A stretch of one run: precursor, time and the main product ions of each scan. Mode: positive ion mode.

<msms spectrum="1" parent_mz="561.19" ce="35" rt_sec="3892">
<mass_to_charge>357.0510 443.3990 451.0847 523.4537 528.1380 531.4332 536.8148 542.7367 543.3436 548.4885</mass_to_charge>
<RelativeIntensity>60 31 40 32 29 30 78 42 100 38</RelativeIntensity>
</msms>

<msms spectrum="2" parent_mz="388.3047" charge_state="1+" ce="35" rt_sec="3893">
<mass_to_charge>144.9472 191.1276 209.0420 227.1826 234.1265 311.1656 329.2644 370.2033 371.0751 380.0219</mass_to_charge>
<RelativeIntensity>80 57 73 54 26 81 100 45 53 19</RelativeIntensity>
</msms>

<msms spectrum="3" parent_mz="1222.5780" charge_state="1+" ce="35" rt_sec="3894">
<mass_to_charge>606.4971 624.3364 913.3918 931.4069 978.1874 990.0209 991.0255 1089.8344 1186.5381 1204.5192</mass_to_charge>
<RelativeIntensity>24 73 59 100 40 40 19 64 27 39</RelativeIntensity>
</msms>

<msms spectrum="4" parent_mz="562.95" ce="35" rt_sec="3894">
<mass_to_charge>407.4805 415.2537 433.2544 449.2106 464.2377 521.8908 544.2414 545.3542 546.2562 553.6890</mass_to_charge>
<RelativeIntensity>27 26 31 28 41 28 100 73 30 49</RelativeIntensity>
</msms>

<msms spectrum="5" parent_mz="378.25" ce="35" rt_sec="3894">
<mass_to_charge>288.8414 320.3632 329.0396 332.3956 333.0372 337.1712 342.2736 348.1133 360.2956 361.0961</mass_to_charge>
<RelativeIntensity>24 36 28 49 27 26 31 28 100 90</RelativeIntensity>
</msms>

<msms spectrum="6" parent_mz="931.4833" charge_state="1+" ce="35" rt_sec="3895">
<mass_to_charge>517.9960 599.4054 627.4734 751.2375 813.5166 830.5207 842.3333 844.6451 896.4942 899.3584</mass_to_charge>
<RelativeIntensity>43 43 43 53 85 44 49 46 41 100</RelativeIntensity>
</msms>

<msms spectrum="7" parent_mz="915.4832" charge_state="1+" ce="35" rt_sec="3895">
<mass_to_charge>342.9107 444.3378 462.0698 606.2784 624.5322 629.4615 673.4157 882.1970 896.6337 897.4138</mass_to_charge>
<RelativeIntensity>11 25 16 60 100 11 14 19 10 9</RelativeIntensity>
</msms>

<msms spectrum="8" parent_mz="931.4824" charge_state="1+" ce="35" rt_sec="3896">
<mass_to_charge>511.0106 533.9849 572.6097 676.1010 847.6470 898.4139 904.8737 905.8383 913.6600 914.7606</mass_to_charge>
<RelativeIntensity>18 57 14 23 58 27 13 21 38 100</RelativeIntensity>
</msms>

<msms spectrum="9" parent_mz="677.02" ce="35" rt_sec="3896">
<mass_to_charge>412.9459 434.4076 603.7625 613.9620 616.1301 630.5220 644.4820 645.3096 658.1221 659.2108</mass_to_charge>
<RelativeIntensity>32 35 54 46 40 58 46 75 100 50</RelativeIntensity>
</msms>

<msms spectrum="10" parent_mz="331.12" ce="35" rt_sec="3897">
<mass_to_charge>211.0706 225.1630 238.0813 253.0725 271.1214 281.0953 284.1752 299.1037 303.2016 313.1899</mass_to_charge>
<RelativeIntensity>36 54 63 75 36 55 29 100 30 52</RelativeIntensity>
</msms>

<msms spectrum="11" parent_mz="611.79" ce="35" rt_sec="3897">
<mass_to_charge>415.2297 430.3348 432.1492 464.7657 476.2167 498.3585 584.5126 593.4863 594.1885 597.7778</mass_to_charge>
<RelativeIntensity>22 58 63 20 35 32 31 100 32 26</RelativeIntensity>
</msms>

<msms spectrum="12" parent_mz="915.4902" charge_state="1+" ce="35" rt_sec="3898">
<mass_to_charge>264.2126 282.2555 325.0492 372.3478 444.2474 462.2789 586.7172 606.4046 624.5368 897.3214</mass_to_charge>
<RelativeIntensity>10 65 10 22 68 16 20 71 100 76</RelativeIntensity>
</msms>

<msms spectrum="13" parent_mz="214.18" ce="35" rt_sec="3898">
<mass_to_charge>161.0951 179.0380 196.1939 197.1344</mass_to_charge>
<RelativeIntensity>23 53 29 100</RelativeIntensity>
</msms>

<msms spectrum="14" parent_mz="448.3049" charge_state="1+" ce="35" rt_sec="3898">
<mass_to_charge>412.4780 430.3235 431.2375 439.6635</mass_to_charge>
<RelativeIntensity>7 100 2 2</RelativeIntensity>
</msms>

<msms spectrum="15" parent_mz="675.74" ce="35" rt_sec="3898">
<mass_to_charge>366.3127 369.2873 475.0114 483.3892 487.2400 514.5035 616.3842 657.3677 658.4302</mass_to_charge>
<RelativeIntensity>49 12 70 59 17 57 18 100 40</RelativeIntensity>
</msms>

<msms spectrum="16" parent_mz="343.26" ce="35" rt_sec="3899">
<mass_to_charge>283.1698 297.2271 325.2443 326.0269</mass_to_charge>
<RelativeIntensity>3 3 100 2</RelativeIntensity>
</msms>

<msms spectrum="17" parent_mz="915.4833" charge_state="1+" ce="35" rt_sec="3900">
<mass_to_charge>264.2968 274.2376 282.2830 444.3355 462.3849 606.3375 624.4962 795.4188 844.5806 897.3953</mass_to_charge>
<RelativeIntensity>14 14 29 19 16 28 100 10 14 36</RelativeIntensity>
</msms>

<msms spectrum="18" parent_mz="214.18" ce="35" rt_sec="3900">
<mass_to_charge>121.0709 161.0927 179.1066 196.0908 197.1070</mass_to_charge>
<RelativeIntensity>2 25 50 29 100</RelativeIntensity>
</msms>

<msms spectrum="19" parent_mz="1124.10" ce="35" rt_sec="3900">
<mass_to_charge>385.4266 724.5331 880.1576 880.9841 906.2549 1058.6499</mass_to_charge>
<RelativeIntensity>33 7 21 51 19 100</RelativeIntensity>
</msms>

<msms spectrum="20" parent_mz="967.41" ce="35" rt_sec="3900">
<mass_to_charge>415.1642 534.5327 593.4404 603.3416 707.3097 877.8655 923.6380 925.4245 932.0844 952.0980</mass_to_charge>
<RelativeIntensity>28 69 34 48 41 100 46 83 29 52</RelativeIntensity>
</msms>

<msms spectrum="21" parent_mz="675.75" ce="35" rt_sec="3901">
<mass_to_charge>340.3232 432.2366 452.8723 473.3806 498.0693 513.2196 613.9850 629.9429 643.0510 657.0898</mass_to_charge>
<RelativeIntensity>24 13 13 14 25 15 17 12 78 100</RelativeIntensity>
</msms>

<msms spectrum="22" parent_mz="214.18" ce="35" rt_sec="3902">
<mass_to_charge>161.0719 179.1388 196.1692 197.0493</mass_to_charge>
<RelativeIntensity>22 52 34 100</RelativeIntensity>
</msms>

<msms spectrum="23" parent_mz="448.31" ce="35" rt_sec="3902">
<mass_to_charge>412.2976 430.3717</mass_to_charge>
<RelativeIntensity>3 100</RelativeIntensity>
</msms>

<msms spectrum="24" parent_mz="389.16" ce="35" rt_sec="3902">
<mass_to_charge>144.9800 191.2345 207.1575 209.2066 235.1942 311.2055 329.0859 330.0612 339.1698 371.1442</mass_to_charge>
<RelativeIntensity>19 13 33 25 23 22 28 7 9 100</RelativeIntensity>
</msms>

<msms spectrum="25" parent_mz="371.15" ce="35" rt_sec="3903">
<mass_to_charge>135.0225 165.1633 211.0212 217.1185 219.1045 255.2331 259.1826 286.8181 353.1480 362.2505</mass_to_charge>
<RelativeIntensity>5 10 6 6 11 6 3 6 100 11</RelativeIntensity>
</msms>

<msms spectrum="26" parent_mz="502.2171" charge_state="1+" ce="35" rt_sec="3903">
<mass_to_charge>371.1902 375.9003 416.2802 437.2574 458.4947 464.1544 465.4907 470.9609 483.9095 485.3871</mass_to_charge>
<RelativeIntensity>100 34 27 29 31 34 29 35 74 46</RelativeIntensity>
</msms>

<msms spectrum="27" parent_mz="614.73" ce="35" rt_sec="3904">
<mass_to_charge>233.0659 268.3284 303.3792 359.2303 360.2532 451.9218 452.5221 481.4879 485.0123 596.6117</mass_to_charge>
<RelativeIntensity>16 28 16 43 100 17 25 20 21 76</RelativeIntensity>
</msms>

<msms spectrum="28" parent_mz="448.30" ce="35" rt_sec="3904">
<mass_to_charge>412.3462 430.3000 431.2004</mass_to_charge>
<RelativeIntensity>7 100 3</RelativeIntensity>
</msms>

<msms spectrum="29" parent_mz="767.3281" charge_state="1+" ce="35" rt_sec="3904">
<mass_to_charge>567.3637 568.5212 735.3725 749.7313</mass_to_charge>
<RelativeIntensity>9 5 100 3</RelativeIntensity>
</msms>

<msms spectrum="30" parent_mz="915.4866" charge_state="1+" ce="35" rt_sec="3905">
<mass_to_charge>462.3997 571.2282 590.0410 606.2206 607.4479 624.3469 625.4745 870.1127 885.1257 898.3621</mass_to_charge>
<RelativeIntensity>21 16 21 15 29 52 98 24 13 100</RelativeIntensity>
</msms>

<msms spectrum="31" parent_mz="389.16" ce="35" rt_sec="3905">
<mass_to_charge>144.9731 191.1861 207.1899 209.1332 227.1446 235.1220 307.0865 311.2407 329.1144 371.2535</mass_to_charge>
<RelativeIntensity>20 22 29 21 19 34 11 22 15 100</RelativeIntensity>
</msms>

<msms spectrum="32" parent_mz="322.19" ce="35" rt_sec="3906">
<mass_to_charge>202.0918 217.2352 218.0742 250.2948 276.1468 294.2545 304.1852 305.2025 308.0850 310.9189</mass_to_charge>
<RelativeIntensity>64 28 43 78 39 47 100 47 45 39</RelativeIntensity>
</msms>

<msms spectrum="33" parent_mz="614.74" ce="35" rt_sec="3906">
<mass_to_charge>359.3351 360.2589 452.4492 492.4737 569.2603 578.3359 582.1928 583.4892 596.3670 597.5192</mass_to_charge>
<RelativeIntensity>41 31 37 21 19 19 27 23 100 38</RelativeIntensity>
</msms>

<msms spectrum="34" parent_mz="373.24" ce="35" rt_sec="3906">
<mass_to_charge>239.2273 285.2241 301.9534 331.3178 337.3153 341.1944 345.1660 355.1996 358.1674 359.2809</mass_to_charge>
<RelativeIntensity>8 12 10 13 16 19 9 100 15 9</RelativeIntensity>
</msms>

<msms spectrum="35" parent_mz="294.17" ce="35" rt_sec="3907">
<mass_to_charge>135.0233 161.0023 247.2307 276.2083</mass_to_charge>
<RelativeIntensity>15 7 2 100</RelativeIntensity>
</msms>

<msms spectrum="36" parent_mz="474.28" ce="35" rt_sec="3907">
<mass_to_charge>382.3103 393.9294 411.3897 420.8907 428.3787 429.1698 450.1832 457.4389 459.0889 465.2398</mass_to_charge>
<RelativeIntensity>51 55 56 49 88 81 54 53 45 100</RelativeIntensity>
</msms>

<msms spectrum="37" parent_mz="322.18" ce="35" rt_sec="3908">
<mass_to_charge>179.2209 251.1780 263.2232 265.1510 275.8990 281.0760 285.0740 298.2975 304.1537 308.0344</mass_to_charge>
<RelativeIntensity>14 19 28 25 25 46 25 15 100 25</RelativeIntensity>
</msms>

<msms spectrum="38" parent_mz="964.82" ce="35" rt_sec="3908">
<mass_to_charge>453.3076 678.7263 686.3254 730.9106 822.9730 906.7210 907.5781 950.5748</mass_to_charge>
<RelativeIntensity>28 12 40 32 13 100 44 58</RelativeIntensity>
</msms>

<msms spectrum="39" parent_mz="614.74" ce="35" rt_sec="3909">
<mass_to_charge>359.3288 360.2510 406.2424 421.3212 479.2222 565.4350 579.1442 585.9988 596.5910 597.3033</mass_to_charge>
<RelativeIntensity>20 62 20 27 21 20 33 30 100 32</RelativeIntensity>
</msms>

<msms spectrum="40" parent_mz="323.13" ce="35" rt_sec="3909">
<mass_to_charge>129.1075 149.0077 151.1405 161.0475 163.1702 209.9500 261.8645 265.1214 291.2511 305.3224</mass_to_charge>
<RelativeIntensity>13 23 89 100 49 20 14 26 68 37</RelativeIntensity>
</msms>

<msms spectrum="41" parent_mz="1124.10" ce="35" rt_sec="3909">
<mass_to_charge>477.1269 624.7061 902.1687 902.9180 1098.7695 1105.1323 1106.6309</mass_to_charge>
<RelativeIntensity>57 18 100 32 10 42 45</RelativeIntensity>
</msms>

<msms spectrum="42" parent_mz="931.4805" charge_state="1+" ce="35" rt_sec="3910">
<mass_to_charge>513.2326 591.5825 612.0655 624.1757 803.6310 857.3473 866.6220 893.3757 895.1291 913.4129</mass_to_charge>
<RelativeIntensity>81 47 86 44 49 60 27 27 100 28</RelativeIntensity>
</msms>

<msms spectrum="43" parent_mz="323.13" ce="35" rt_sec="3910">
<mass_to_charge>130.8425 148.9552 151.0397 161.0579 163.0435 263.0896 265.1208 291.1935 293.1923 305.2756</mass_to_charge>
<RelativeIntensity>10 37 33 52 100 23 26 64 18 22</RelativeIntensity>
</msms>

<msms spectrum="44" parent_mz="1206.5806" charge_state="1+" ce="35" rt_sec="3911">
<mass_to_charge>462.3587 498.2634 529.4102 565.2636 624.1989 728.5865 897.5908 915.3655 945.1953 1188.6497</mass_to_charge>
<RelativeIntensity>23 7 22 38 53 7 7 100 16 50</RelativeIntensity>
</msms>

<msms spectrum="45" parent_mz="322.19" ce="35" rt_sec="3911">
<mass_to_charge>273.9576 280.8255 290.0938 291.2807 294.1942 295.0204 304.1056 307.2147 308.2234 312.9596</mass_to_charge>
<RelativeIntensity>41 30 18 22 20 42 100 23 20 27</RelativeIntensity>
</msms>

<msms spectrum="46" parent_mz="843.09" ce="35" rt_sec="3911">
<mass_to_charge>517.0927 631.2194 712.5561 730.4703 782.8477 806.8463 807.7287 811.4177 825.2771 826.5162</mass_to_charge>
<RelativeIntensity>100 27 20 20 47 41 72 47 64 33</RelativeIntensity>
</msms>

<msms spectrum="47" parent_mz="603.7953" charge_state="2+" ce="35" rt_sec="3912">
<mass_to_charge>274.0795 292.0156 323.2991 462.2877 568.0212 585.2785 588.4097 624.4014 914.9561 915.6511</mass_to_charge>
<RelativeIntensity>19 73 12 25 23 49 13 48 33 100</RelativeIntensity>
</msms>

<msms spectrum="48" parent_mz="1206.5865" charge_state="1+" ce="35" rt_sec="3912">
<mass_to_charge>462.5530 547.3625 565.0752 606.2017 606.8091 624.4531 897.5427 915.4979 1170.2461 1188.4133</mass_to_charge>
<RelativeIntensity>10 25 12 17 7 54 13 100 9 22</RelativeIntensity>
</msms>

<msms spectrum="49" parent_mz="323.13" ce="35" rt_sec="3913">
<mass_to_charge>130.9223 149.0592 151.0524 160.9386 163.0515 263.1163 265.1802 291.1447 293.1337 305.2324</mass_to_charge>
<RelativeIntensity>10 19 36 73 100 15 15 67 21 20</RelativeIntensity>
</msms>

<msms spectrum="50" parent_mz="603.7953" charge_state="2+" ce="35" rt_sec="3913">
<mass_to_charge>274.0666 292.0952 462.2985 582.9238 586.5823 624.4209 745.1217 914.9404 915.5696 916.5613</mass_to_charge>
<RelativeIntensity>22 23 15 9 6 37 12 14 100 14</RelativeIntensity>
</msms>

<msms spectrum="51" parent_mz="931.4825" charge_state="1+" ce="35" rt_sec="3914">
<mass_to_charge>482.9677 624.2748 647.1387 671.5281 722.1514 787.9672 865.4250 885.0530 904.6664 923.7141</mass_to_charge>
<RelativeIntensity>27 36 19 98 63 100 61 45 41 57</RelativeIntensity>
</msms>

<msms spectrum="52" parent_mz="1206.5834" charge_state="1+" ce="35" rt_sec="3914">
<mass_to_charge>462.3969 529.2609 547.2426 565.1981 606.3909 624.3805 915.4913 925.5509 1188.0359 1188.7101</mass_to_charge>
<RelativeIntensity>15 19 23 10 39 63 100 10 10 43</RelativeIntensity>
</msms>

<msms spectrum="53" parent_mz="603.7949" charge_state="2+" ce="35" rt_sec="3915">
<mass_to_charge>274.1262 291.2829 292.1672 462.3537 558.1871 583.0656 585.3455 624.2642 744.9565 915.4415</mass_to_charge>
<RelativeIntensity>32 11 24 14 11 13 15 51 17 100</RelativeIntensity>
</msms>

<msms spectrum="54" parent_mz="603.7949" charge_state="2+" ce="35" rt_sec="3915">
<mass_to_charge>274.1260 292.1404 462.3301 582.9291 624.4242 625.4579 702.8737 744.9033 915.5491 916.5297</mass_to_charge>
<RelativeIntensity>27 34 15 8 47 10 8 8 100 17</RelativeIntensity>
</msms>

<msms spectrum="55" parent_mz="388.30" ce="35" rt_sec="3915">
<mass_to_charge>144.8674 156.9885 191.0319 209.1388 310.7212 311.3559 325.0504 329.1157 339.0558 371.3109</mass_to_charge>
<RelativeIntensity>44 16 35 58 12 100 25 54 24 51</RelativeIntensity>
</msms>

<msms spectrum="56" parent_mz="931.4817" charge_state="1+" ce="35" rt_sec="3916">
<mass_to_charge>565.4939 571.4052 617.3636 671.3168 729.3146 887.2227 892.4886 896.0578 902.3836 904.7329</mass_to_charge>
<RelativeIntensity>19 11 11 17 13 13 100 10 48 16</RelativeIntensity>
</msms>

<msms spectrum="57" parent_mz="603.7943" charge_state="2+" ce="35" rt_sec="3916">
<mass_to_charge>274.1975 292.0381 322.4537 583.0751 585.2391 586.2459 624.3669 727.2975 744.9152 915.4030</mass_to_charge>
<RelativeIntensity>14 36 5 6 16 9 38 6 13 100</RelativeIntensity>
</msms>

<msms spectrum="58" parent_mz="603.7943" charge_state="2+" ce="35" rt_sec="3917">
<mass_to_charge>274.1302 292.1566 453.9433 462.4304 583.0408 585.4833 624.3416 745.2209 915.3851 916.5812</mass_to_charge>
<RelativeIntensity>21 38 3 10 11 4 39 6 100 14</RelativeIntensity>
</msms>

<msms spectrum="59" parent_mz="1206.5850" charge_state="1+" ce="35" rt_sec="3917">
<mass_to_charge>462.4480 547.2225 565.4170 606.3683 624.4250 625.3344 897.4017 915.4250 916.4324 1188.5240</mass_to_charge>
<RelativeIntensity>9 11 12 15 37 7 8 100 27 11</RelativeIntensity>
</msms>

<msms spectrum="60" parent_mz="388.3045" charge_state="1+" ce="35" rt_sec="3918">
<mass_to_charge>145.0554 209.1497 311.1928 321.1001 329.1683 337.7454 339.1925 357.0584 370.2301 371.2809</mass_to_charge>
<RelativeIntensity>32 49 100 12 90 13 21 28 62 42</RelativeIntensity>
</msms>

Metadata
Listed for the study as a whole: food metagenome, blank sample
Acquired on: LTQ-FT (Thermo Fisher Scientific)
This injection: organism: food metagenome; food: Pork sausage Vienna
Dataset: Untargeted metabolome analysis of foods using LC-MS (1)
